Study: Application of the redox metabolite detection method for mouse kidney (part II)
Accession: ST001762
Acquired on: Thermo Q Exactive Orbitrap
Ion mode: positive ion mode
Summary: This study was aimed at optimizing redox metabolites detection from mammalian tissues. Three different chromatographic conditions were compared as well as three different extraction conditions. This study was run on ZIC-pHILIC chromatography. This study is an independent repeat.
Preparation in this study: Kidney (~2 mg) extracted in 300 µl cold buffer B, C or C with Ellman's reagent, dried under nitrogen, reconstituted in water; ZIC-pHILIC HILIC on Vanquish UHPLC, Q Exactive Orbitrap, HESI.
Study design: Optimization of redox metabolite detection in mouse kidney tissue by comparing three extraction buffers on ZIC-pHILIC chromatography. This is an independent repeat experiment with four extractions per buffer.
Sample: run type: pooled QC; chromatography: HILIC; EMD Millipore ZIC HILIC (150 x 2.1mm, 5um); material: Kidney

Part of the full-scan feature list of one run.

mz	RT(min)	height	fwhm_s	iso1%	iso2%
300.084	10.12	2.6e6	13	10	-
245.113	10.12	1.6e6	17	10	-
276.119	10.16	4.1e7	13	11	1
205.082	10.16	2.2e7	15	7	1
608.089	10.16	5.3e6	17	22	6
204.086	10.16	2.0e6	17	-	-
118.086	10.16	1.8e6	6	-	-
162.112	10.16	1.8e6	6	-	-
270.100	10.16	1.3e6	17	-	-
489.115	10.19	1.3e7	13	16	3
272.160	10.19	1.9e6	17	15	-
245.060	10.19	1.3e6	15	21	-
462.129	10.26	7.3e6	17	19	3
166.071	10.26	7.1e6	13	5	-
353.112	10.26	2.4e6	13	13	5
319.125	10.26	2.1e6	13	12	-
176.066	10.26	1.8e6	15	5	-
273.119	10.26	1.6e6	15	12	-
341.107	10.26	1.4e6	11	10	-
137.046	10.30	2.0e6	9	-	-
255.064	10.30	1.4e6	13	9	-
261.144	10.34	2.9e6	13	9	-
244.092	10.34	1.6e6	15	10	-
262.103	10.34	1.2e6	26	10	-
371.036	10.37	2.0e6	13	10	-
285.155	10.37	1.3e6	13	12	-
233.149	10.37	1.3e6	13	11	-
300.191	10.37	1.2e6	13	14	-
349.054	10.41	1.4e7	15	10	2
241.031	10.41	3.5e6	15	6	-
235.092	10.41	1.6e6	15	8	-
234.108	10.45	3.5e6	22	9	-
277.139	10.45	1.3e6	13	11	-
431.166	10.45	1.2e6	11	18	-
289.150	10.45	1.1e6	13	13	-
162.112	10.48	3.6e6	9	-	-
118.086	10.48	2.2e6	13	-	-
490.074	10.48	1.7e6	11	15	-
284.079	10.52	1.2e6	19	19	-
142.026	10.55	1.8e7	15	2	1
283.045	10.55	4.7e6	13	4	2
424.064	10.55	1.1e6	11	-	-
262.139	10.59	7.3e6	15	10	1
164.008	10.59	1.7e6	19	-	-
305.027	10.59	1.3e6	15	-	-
273.119	10.59	1.3e6	17	12	-
324.059	10.63	1.4e6	32	10	-
314.074	10.66	4.1e6	15	9	2
335.135	10.66	1.2e6	17	19	-
338.076	10.70	6.5e6	15	8	2
276.155	10.77	1.7e6	15	11	-
258.110	10.81	4.4e7	17	9	1
132.077	10.81	5.5e6	11	-	-
147.076	10.81	3.5e6	19	5	-
268.102	10.81	1.4e6	22	10	-
118.086	10.81	1.2e6	19	-	-
249.144	10.81	1.1e6	15	12	-
310.113	10.81	1.1e6	13	-	-
290.134	10.84	1.1e7	15	11	2
148.060	10.84	9.1e6	17	6	-
219.134	10.84	5.2e6	15	11	-
247.140	10.84	2.7e6	15	9	-
274.176	10.84	1.1e6	13	9	-
104.107	10.88	7.0e6	9	-	-
305.145	10.88	3.4e6	15	13	-
198.097	10.88	2.6e6	22	6	-
257.089	10.88	1.7e6	15	-	-
319.197	10.88	1.6e6	13	14	-
203.052	10.91	6.3e6	15	7	-
389.132	10.91	6.2e6	15	13	2
231.011	10.91	5.3e6	17	6	-
447.068	10.91	3.6e6	15	11	3
285.121	10.91	3.4e6	15	11	-
383.116	10.91	3.4e6	15	14	3
226.055	10.91	1.2e6	17	6	-
289.186	10.95	2.4e6	15	12	-
275.160	10.95	2.1e6	15	12	-
508.003	10.95	1.4e6	17	13	-
557.122	10.95	1.4e6	15	23	8
246.985	10.95	1.3e6	15	10	8
291.155	10.98	3.2e6	15	12	-
276.119	10.98	1.7e6	26	13	-
422.036	10.98	1.1e6	15	10	-
319.161	11.02	3.4e6	17	12	3
405.009	11.02	3.2e6	15	11	2
253.118	11.02	2.0e6	15	11	-
584.089	11.02	1.9e6	15	19	6
484.117	11.02	1.3e6	19	-	-
358.113	11.16	2.2e7	15	16	3
364.065	11.16	1.8e7	15	11	2
380.095	11.16	4.9e6	15	18	5
396.069	11.16	1.6e6	17	21	-
405.161	11.16	1.5e6	13	16	-
104.107	11.20	2.1e8	9	-	-
291.129	11.20	4.0e6	13	10	7
386.047	11.20	2.0e6	15	10	-
334.124	11.20	1.4e6	13	-	-
372.545	11.24	1.9e6	13	-	-
277.150	11.24	1.4e6	15	13	-
744.082	11.26	5.6e6	13	23	7
123.055	11.27	2.5e6	17	-	-
309.165	11.27	1.4e6	28	-	-
104.107	11.31	2.5e8	19	0	-
427.095	11.31	1.9e7	15	15	8
105.110	11.31	1.4e7	28	2	-
205.155	11.31	1.3e6	19	11	-
277.103	11.34	4.3e7	15	12	1
205.118	11.34	3.0e6	15	10	-
449.077	11.34	2.0e6	17	19	9
104.111	11.38	1.9e6	19	-	-
243.074	11.42	2.2e7	17	6	1
485.141	11.42	2.0e6	13	11	-
104.104	11.42	1.4e6	11	-	-
265.056	11.45	2.9e6	19	7	-
104.103	11.45	1.7e6	15	-	-
311.102	11.52	3.9e6	13	9	5
162.112	11.52	1.2e6	20	-	-
292.114	11.52	1.1e6	13	10	-
104.107	11.67	6.1e7	11	-	-
175.144	11.71	2.6e6	13	8	-
323.145	11.71	1.2e6	20	13	-
242.642	11.81	1.2e6	17	22	-
613.159	11.85	5.7e6	15	24	9
307.083	11.85	1.7e6	13	23	-
203.150	12.03	4.7e6	22	8	-
309.165	12.10	1.8e6	24	12	-
243.965	12.21	1.1e6	22	8	5
298.187	12.54	2.2e6	20	14	-
732.461	12.72	1.2e6	24	-	-
798.865	12.72	1.1e6	24	-	-
798.956	12.72	1.1e6	26	-	-
732.377	12.76	1.1e6	24	-	-
189.160	12.79	1.6e7	20	10	-
405.009	12.79	3.0e6	15	10	3
598.068	12.79	2.7e6	15	18	5
603.024	12.79	1.4e6	15	18	5
133.097	12.87	1.8e6	20	5	-
116.071	12.87	1.7e6	22	7	-
191.139	12.98	1.6e6	22	9	-
347.229	13.12	1.3e6	20	16	-
258.110	13.27	1.1e6	9	-	-
161.128	13.34	2.9e6	13	-	-
74.096	13.41	3.9e6	9	-	-
147.113	13.89	2.8e6	9	-	-
147.113	14.15	1.4e7	16	6	-
130.086	14.15	4.6e6	20	7	-
246.181	14.27	5.8e6	22	12	1
175.119	14.37	2.9e6	6	-	-
175.119	14.52	2.4e7	7	-	-
137.071	14.57	1.3e6	36	8	-
175.119	14.74	4.9e7	19	7	-
74.096	14.77	4.0e6	30	-	-
185.127	14.79	3.8e6	27	-	-
74.096	14.92	3.5e6	6	-	-
74.096	14.99	3.9e6	30	-	-
74.096	16.04	2.5e6	13	-	-
74.096	17.54	2.3e6	9	-	-
128.953	19.14	3.7e6	18	-	-
128.953	19.74	2.9e7	33	1	1
234.917	19.74	7.5e6	37	-	-
274.910	19.74	5.0e6	43	2	2
168.946	19.74	4.8e6	36	-	-
446.846	19.74	1.9e6	43	-	-
552.810	19.74	1.1e6	40	8	-
318.900	19.79	1.5e6	43	-	-
340.882	19.81	2.9e6	42	-	-
380.874	19.81	2.0e6	45	-	-
250.891	20.06	1.4e6	12	-	-
144.927	20.08	4.2e6	16	2	7
160.901	20.08	1.4e6	6	-	-
160.901	20.21	4.1e6	21	-	-
178.873	20.36	1.6e6	10	-	-
176.875	20.56	1.0e7	34	1	22
94.930	20.58	3.0e6	34	-	-
314.787	20.61	1.3e6	36	-	-
